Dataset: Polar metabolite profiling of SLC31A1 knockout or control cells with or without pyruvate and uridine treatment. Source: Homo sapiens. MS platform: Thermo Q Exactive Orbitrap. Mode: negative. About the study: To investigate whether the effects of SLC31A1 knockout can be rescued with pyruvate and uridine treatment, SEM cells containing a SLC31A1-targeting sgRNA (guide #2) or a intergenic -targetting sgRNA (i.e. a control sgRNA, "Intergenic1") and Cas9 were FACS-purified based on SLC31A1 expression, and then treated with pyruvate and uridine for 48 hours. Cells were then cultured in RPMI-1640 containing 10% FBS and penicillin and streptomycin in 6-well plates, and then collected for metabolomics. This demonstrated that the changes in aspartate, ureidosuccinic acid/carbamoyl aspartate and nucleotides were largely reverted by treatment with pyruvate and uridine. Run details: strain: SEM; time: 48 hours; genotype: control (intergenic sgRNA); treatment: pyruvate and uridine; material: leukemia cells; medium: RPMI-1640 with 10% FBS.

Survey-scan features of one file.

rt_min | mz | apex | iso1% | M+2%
9.94 | 112.004 | 8.6e4 | - | -
9.94 | 541.084 | 8.4e4 | - | -
9.94 | 124.040 | 8.1e4 | - | -
9.97 | 189.021 | 1.1e5 | - | -
9.97 | 156.001 | 1.1e5 | - | -
9.97 | 144.030 | 1.0e5 | - | -
9.97 | 160.040 | 8.1e4 | - | -
9.99 | 613.143 | 1.1e5 | 41 | -
9.99 | 424.042 | 8.6e5 | - | -
9.99 | 440.999 | 2.4e5 | 21 | -
9.99 | 249.025 | 1.6e5 | - | -
9.99 | 175.032 | 1.4e5 | - | -
9.99 | 118.051 | 8.0e4 | - | -
9.99 | 168.984 | 7.6e4 | - | -
10.01 | 406.032 | 6.9e5 | - | -
10.01 | 399.042 | 6.7e5 | 12 | -
10.01 | 417.053 | 5.8e5 | 21 | -
10.01 | 421.024 | 1.3e5 | - | -
10.01 | 656.025 | 9.5e4 | - | -
10.02 | 342.076 | 3.9e5 | - | -
10.02 | 634.047 | 3.1e5 | - | -
10.02 | 479.085 | 1.7e5 | - | -
10.02 | 207.004 | 1.6e5 | - | -
10.02 | 283.067 | 1.4e5 | - | -
10.02 | 531.050 | 1.4e5 | - | -
10.02 | 377.034 | 1.1e5 | - | -
10.02 | 755.081 | 9.1e4 | - | -
10.02 | 600.118 | 9.1e4 | - | -
10.02 | 163.051 | 8.2e4 | - | -
10.02 | 227.021 | 7.9e4 | - | -
10.02 | 116.983 | 7.5e4 | - | -
10.02 | 164.035 | 7.3e4 | - | -
10.04 | 201.004 | 9.2e5 | 8 | -
10.04 | 426.040 | 3.5e5 | - | -
10.04 | 251.041 | 1.7e5 | - | -
10.04 | 153.990 | 1.5e5 | - | -
10.04 | 151.051 | 1.2e5 | - | -
10.04 | 146.025 | 1.1e5 | - | -
10.04 | 198.061 | 8.2e4 | - | -
10.04 | 223.025 | 7.5e4 | - | -
10.06 | 408.031 | 3.5e5 | - | -
10.06 | 635.048 | 7.0e4 | - | -
10.07 | 112.988 | 4.6e5 | - | -
10.07 | 456.993 | 1.7e5 | 12 | -
10.07 | 118.030 | 1.4e5 | - | -
10.07 | 598.103 | 1.3e5 | - | -
10.07 | 147.019 | 1.3e5 | - | -
10.07 | 77.013 | 1.2e5 | - | -
10.07 | 233.011 | 1.0e5 | - | -
10.07 | 452.993 | 8.5e4 | - | -
10.07 | 153.946 | 8.5e4 | - | -
10.07 | 156.030 | 7.8e4 | - | -
10.07 | 310.989 | 7.4e4 | - | -
10.09 | 424.026 | 1.0e6 | - | -
10.09 | 437.019 | 6.2e5 | 10 | -
10.09 | 438.982 | 2.7e5 | 17 | -
10.09 | 118.998 | 2.4e5 | - | -
10.09 | 163.032 | 2.0e5 | - | -
10.09 | 142.015 | 1.7e5 | - | -
10.09 | 172.958 | 1.4e5 | - | -
10.09 | 161.036 | 1.2e5 | - | -
10.09 | 75.011 | 1.2e5 | - | -
10.09 | 549.094 | 1.2e5 | - | -
10.09 | 170.046 | 1.0e5 | - | -
10.09 | 140.035 | 9.9e4 | - | -
10.09 | 165.067 | 9.6e4 | - | -
10.09 | 166.054 | 8.7e4 | - | -
10.09 | 246.062 | 7.7e4 | - | -
10.09 | 319.067 | 7.5e4 | - | -
10.09 | 409.032 | 7.2e4 | - | -
10.12 | 257.981 | 3.0e5 | - | -
10.12 | 175.033 | 1.9e5 | - | -
10.12 | 276.073 | 1.4e5 | - | -
10.12 | 294.083 | 1.3e5 | - | -
10.12 | 593.101 | 1.1e5 | - | -
10.12 | 139.004 | 1.0e5 | - | -
10.12 | 128.007 | 9.6e4 | - | -
10.12 | 319.080 | 9.0e4 | - | -
10.12 | 168.013 | 8.6e4 | - | -
10.12 | 368.056 | 8.2e4 | - | -
10.12 | 351.057 | 8.2e4 | - | -
10.12 | 266.998 | 7.5e4 | - | -
10.12 | 242.031 | 7.4e4 | - | -
10.14 | 112.004 | 8.6e4 | - | -
10.14 | 142.051 | 8.3e4 | - | -
10.17 | 197.996 | 2.3e5 | - | -
10.17 | 455.085 | 1.2e5 | 27 | -
10.17 | 232.046 | 1.0e5 | - | -
10.17 | 102.020 | 7.9e4 | - | -
10.19 | 262.057 | 1.3e5 | - | -
10.19 | 275.125 | 8.9e4 | - | -
10.19 | 287.041 | 8.1e4 | - | -
10.22 | 302.052 | 2.9e5 | - | -
10.22 | 197.977 | 2.0e5 | - | -
10.22 | 153.990 | 1.6e5 | - | -
10.22 | 205.035 | 1.0e5 | - | -
10.22 | 152.035 | 9.2e4 | - | -
10.22 | 129.056 | 7.6e4 | - | -
10.24 | 337.042 | 6.0e5 | 13 | -
10.24 | 407.008 | 1.7e5 | - | -
10.24 | 185.987 | 1.3e5 | - | -
10.24 | 399.057 | 1.2e5 | - | -
10.24 | 105.015 | 9.4e4 | - | -
10.24 | 175.017 | 9.0e4 | - | -
10.24 | 411.078 | 7.6e4 | - | -
10.26 | 351.094 | 1.3e5 | - | -
10.27 | 103.004 | 8.4e5 | - | -
10.27 | 431.084 | 3.5e5 | - | -
10.27 | 385.026 | 1.7e5 | - | -
10.27 | 129.039 | 1.2e5 | - | -
10.27 | 426.982 | 9.5e4 | - | -
10.27 | 229.012 | 8.1e4 | - | -
10.27 | 168.984 | 7.8e4 | - | -
10.29 | 86.025 | 3.0e5 | - | -
10.29 | 172.025 | 3.0e5 | - | -
10.29 | 115.040 | 8.1e4 | - | -
10.29 | 396.972 | 7.5e4 | - | -
10.29 | 113.036 | 7.1e4 | - | -
10.32 | 106.023 | 4.5e5 | - | -
10.32 | 394.031 | 1.9e5 | - | -
10.32 | 170.010 | 1.0e5 | - | -
10.34 | 394.036 | 8.4e4 | - | -
10.35 | 369.031 | 1.9e5 | - | -
10.35 | 387.042 | 1.2e5 | - | -
10.35 | 355.016 | 1.2e5 | - | -
10.35 | 463.074 | 1.2e5 | 21 | -
10.35 | 178.007 | 1.1e5 | - | -
10.35 | 350.036 | 1.0e5 | - | -
10.35 | 150.002 | 9.8e4 | - | -
10.35 | 271.046 | 9.7e4 | - | -
10.35 | 105.023 | 9.7e4 | - | -
10.35 | 169.008 | 8.7e4 | - | -
10.35 | 197.913 | 8.5e4 | - | -
10.35 | 112.999 | 8.3e4 | - | -
10.35 | 304.992 | 8.0e4 | - | -
10.35 | 88.040 | 7.6e4 | - | -
10.35 | 160.040 | 7.4e4 | - | -
10.37 | 322.045 | 7.5e5 | 10 | -
10.37 | 78.959 | 5.6e5 | - | -
10.37 | 176.936 | 1.5e5 | - | -
10.37 | 107.023 | 1.1e5 | - | -
10.37 | 121.041 | 1.1e5 | - | -
10.37 | 241.035 | 8.9e4 | - | -
10.37 | 124.994 | 8.0e4 | - | -
10.37 | 449.075 | 7.5e4 | - | -
10.39 | 279.072 | 8.3e4 | - | -
10.40 | 363.002 | 1.1e6 | 17 | -
10.40 | 395.028 | 9.0e5 | 13 | -
10.40 | 319.012 | 8.4e5 | 11 | -
10.40 | 261.949 | 5.0e5 | - | -
10.40 | 348.026 | 3.8e5 | - | -
10.40 | 361.022 | 2.6e5 | - | -
10.40 | 187.025 | 2.2e5 | - | -
10.40 | 275.022 | 2.1e5 | - | -
10.40 | 333.060 | 1.8e5 | - | -
10.40 | 224.980 | 1.2e5 | - | -
10.40 | 247.027 | 1.1e5 | - | -
10.40 | 133.010 | 1.1e5 | - | -
10.40 | 365.036 | 1.1e5 | - | -
10.40 | 233.030 | 1.1e5 | - | -
10.40 | 356.063 | 1.0e5 | - | -
10.40 | 329.052 | 9.1e4 | - | -
10.40 | 108.992 | 8.8e4 | - | -
10.40 | 433.063 | 8.6e4 | - | -
10.40 | 174.947 | 8.5e4 | - | -
10.40 | 154.994 | 8.3e4 | - | -
10.40 | 231.015 | 7.9e4 | - | -
10.40 | 519.100 | 7.8e4 | - | -
10.40 | 437.075 | 7.6e4 | - | -
10.42 | 349.022 | 1.3e6 | 11 | -
10.42 | 377.017 | 6.9e5 | 14 | -
10.42 | 407.084 | 5.5e5 | 20 | -
10.42 | 295.067 | 5.1e5 | 13 | -
10.42 | 273.073 | 4.3e5 | 9 | -
10.42 | 362.005 | 3.0e5 | - | -
10.42 | 376.021 | 1.8e5 | - | -
10.42 | 318.016 | 1.8e5 | - | -
10.42 | 333.028 | 1.6e5 | - | -
10.42 | 459.078 | 1.6e5 | - | -
10.42 | 309.047 | 1.5e5 | - | -
10.42 | 305.033 | 1.3e5 | - | -
10.42 | 421.063 | 1.3e5 | - | -
10.42 | 424.048 | 9.7e4 | - | -
10.42 | 71.014 | 4.4e5 | - | -
10.42 | 345.058 | 3.3e5 | - | -
10.42 | 279.036 | 2.4e5 | - | -
10.42 | 259.046 | 2.1e5 | - | -
10.42 | 197.977 | 2.0e5 | - | -
10.42 | 389.073 | 1.5e5 | - | -
10.42 | 243.062 | 1.5e5 | - | -
10.42 | 194.947 | 1.2e5 | - | -
10.42 | 199.025 | 7.9e4 | - | -
10.45 | 461.057 | 7.0e5 | 26 | 14
10.45 | 88.988 | 6.0e5 | - | -
10.45 | 197.996 | 2.2e5 | - | -
10.45 | 365.073 | 1.8e5 | - | -
10.45 | 259.023 | 1.7e5 | - | -
10.45 | 507.044 | 1.7e5 | - | -
10.45 | 201.041 | 1.5e5 | - | -
10.45 | 324.066 | 1.3e5 | - | -
